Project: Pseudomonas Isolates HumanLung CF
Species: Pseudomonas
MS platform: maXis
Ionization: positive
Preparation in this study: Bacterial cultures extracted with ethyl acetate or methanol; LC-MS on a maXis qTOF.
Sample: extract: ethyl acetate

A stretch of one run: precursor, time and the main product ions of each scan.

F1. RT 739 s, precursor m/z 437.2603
129.9962:66 149.0273:80 165.0129:100 217.1248:92 296.2631:69 309.2128:80 355.2447:61 385.7332:61 392.7437:80 409.3658:72 411.2035:66 434.1693:74 435.2603:67 435.3102:62 435.3725:62

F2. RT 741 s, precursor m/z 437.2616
129.9943:77 133.1022:98 149.0356:79 160.0773:77 184.8980:100 228.9443:80 241.0022:73 251.1482:88 301.0569:68 311.3023:66 312.3000:73 346.0288:82 351.1103:70 369.2025:64 376.1544:71 376.7644:93 395.2564:77 397.2407:80 425.7956:86 435.1577:82 435.2657:80

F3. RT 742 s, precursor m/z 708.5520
383.1404:6 439.2051:23 440.2073:8 495.2659:100 496.2704:24 497.2697:10 551.3275:49 552.3316:16 553.3355:6 607.3896:19 608.3913:7 663.4541:59 664.4571:29 665.4627:10

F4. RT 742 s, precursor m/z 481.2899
141.1272:37 209.0481:31 218.1466:27 264.8923:40 309.1644:36 312.0818:37 321.8473:32 342.8788:35 375.2556:32 397.1452:31 441.2968:100 442.3004:26 451.2281:28 478.2466:31 479.2497:66 479.3220:27 479.4352:27

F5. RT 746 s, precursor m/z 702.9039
158.9656:18 160.9669:10 197.9745:10 216.9170:12 220.8022:9 220.8672:10 226.9500:81 248.9425:10 313.2814:11 362.9234:21 364.9062:11 430.9128:100 439.2090:31 446.0571:11 495.1888:10 495.2657:94 498.9022:13 499.9063:17 551.3281:43 563.4991:23 564.5025:15 569.3111:15 607.3948:34 634.8741:18 663.4504:65 685.4260:13 700.3884:11 701.4036:45

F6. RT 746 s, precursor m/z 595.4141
158.0146:24 200.1050:28 217.0635:25 226.9487:24 244.9748:26 265.9651:24 304.2166:38 311.2563:39 333.9410:26 347.1766:33 362.9229:47 430.8928:30 437.2640:26 487.3438:25 489.3839:26 524.3121:34 525.1508:35 525.2870:100 526.2819:26 547.2638:26 550.6119:26 551.6429:30 575.5273:37 592.3106:32 592.8434:27 593.3589:53 593.4576:29 593.5169:35

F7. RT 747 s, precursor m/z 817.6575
71.0602:16 135.0083:11 150.0396:10 150.1289:11 152.0692:12 153.1063:10 154.1421:12 160.0746:12 168.0686:11 209.0831:10 226.9534:23 246.1065:13 311.1335:11 453.2969:10 462.2533:12 466.2271:11 485.2860:11 537.4640:11 542.9459:21 577.5002:14 586.7938:10 664.4666:12 685.4406:58 686.4481:26 701.3919:13 739.8215:11 748.4776:14 815.5138:100

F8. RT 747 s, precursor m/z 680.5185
81.0509:6 135.0085:9 221.0920:7 226.9485:11 264.1770:6 270.9810:12 295.9759:7 306.7691:6 439.2021:45 474.8934:6 484.2171:7 489.0098:7 495.2657:85 496.2689:18 551.2485:7 551.3234:24 552.3306:12 553.3484:8 607.3939:13 608.3883:10 620.8718:6 627.2585:5 643.3910:8 663.4530:100 664.4548:50 665.4620:8 673.1132:8 677.4448:6

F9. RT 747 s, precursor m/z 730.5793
325.0656:4 589.5194:25 590.5190:9 591.5243:5 685.4343:86 686.4365:100 686.5413:6 687.4412:37 688.4438:17 689.4490:5 727.4575:26 728.4627:11

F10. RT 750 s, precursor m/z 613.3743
147.1146:35 149.1341:46 191.1749:42 226.9535:27 227.9511:32 229.0699:34 255.2249:41 270.9736:43 307.9474:34 311.3012:45 332.2191:35 361.9546:57 370.9543:40 375.0273:37 433.1788:32 460.1714:34 476.1636:35 526.1623:38 546.5409:41 549.2192:37 565.5573:45 596.3400:40 596.8989:35 610.4030:100 610.8082:34 611.3014:79 611.3906:35 611.4266:41
